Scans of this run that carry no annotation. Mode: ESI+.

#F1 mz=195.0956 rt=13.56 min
m/z	intensidad [%]
109.100	59
110.057	45
112.983	43
115.001	37
116.928	46
116.973	52
118.132	42
127.997	43
138.960	43
152.949	37
156.970	51
170.959	62
174.977	100
180.916	48

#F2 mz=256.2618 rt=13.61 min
m/z	intensidad [%]
112.953	39
127.968	39
135.043	38
143.944	45
152.905	37
153.120	37
182.997	40
183.911	47
191.935	38
198.010	38
198.926	100
210.889	45
216.938	41
234.949	52

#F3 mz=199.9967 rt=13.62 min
m/z	intensidad [%]
97.933	33
106.991	41
116.973	33
118.977	39
120.949	96
122.946	36
130.955	42
138.954	36
150.957	100
156.962	73
159.977	42
163.058	40
176.970	49
192.978	35

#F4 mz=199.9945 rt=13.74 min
m/z	intensidad [%]
106.991	60
120.954	55
120.959	66
122.946	56
123.085	47
138.961	100
140.957	83
156.961	66
158.963	59
174.967	79
176.978	64
183.949	50
184.962	65
192.984	46

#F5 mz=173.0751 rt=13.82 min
m/z	intensidad [%]
102.931	32
115.053	48
116.928	37
121.933	40
134.939	23
135.940	22
138.944	27
150.008	48
156.962	100
159.090	37
168.080	6

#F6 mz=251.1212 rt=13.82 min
m/z	intensidad [%]
99.081	43
123.946	52
146.998	40
149.874	42
156.973	78
162.941	58
167.916	44
179.935	64
182.903	46
182.933	52
184.971	48
210.973	44
216.903	43
234.949	100

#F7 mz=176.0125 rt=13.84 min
m/z	intensidad [%]
87.936	39
94.896	28
109.026	34
120.953	38
121.957	27
134.941	31
135.018	26
138.950	100
146.966	36
154.908	35
156.964	32
157.011	27
158.972	34
170.967	36

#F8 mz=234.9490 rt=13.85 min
m/z	intensidad [%]
113.960	36
134.101	38
136.919	100
139.998	35
150.955	35
164.924	38
177.949	35
182.994	40
183.916	41
184.903	46
192.133	49
198.924	63
198.942	44
234.949	63

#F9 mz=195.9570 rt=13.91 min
m/z	intensidad [%]
93.071	32
106.993	31
120.951	75
125.052	3
133.977	23
138.950	100
145.964	26
156.967	54
169.083	23
174.971	81
174.996	7
190.910	20

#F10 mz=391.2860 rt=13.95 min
m/z	intensidad [%]
141.117	38
143.034	38
149.024	100
285.861	39
290.911	42
293.827	49
297.094	45
305.816	37
307.378	54
310.881	40
319.855	38
325.076	43
342.972	50
345.827	42

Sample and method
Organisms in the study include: Acropora, Porites
Instrument: maXis
Sample: method: maXis qTOF positive mode; material: coral or algae tissue disc; extract: 70% methanol; setting: Millennium island; transect sample: E
Study: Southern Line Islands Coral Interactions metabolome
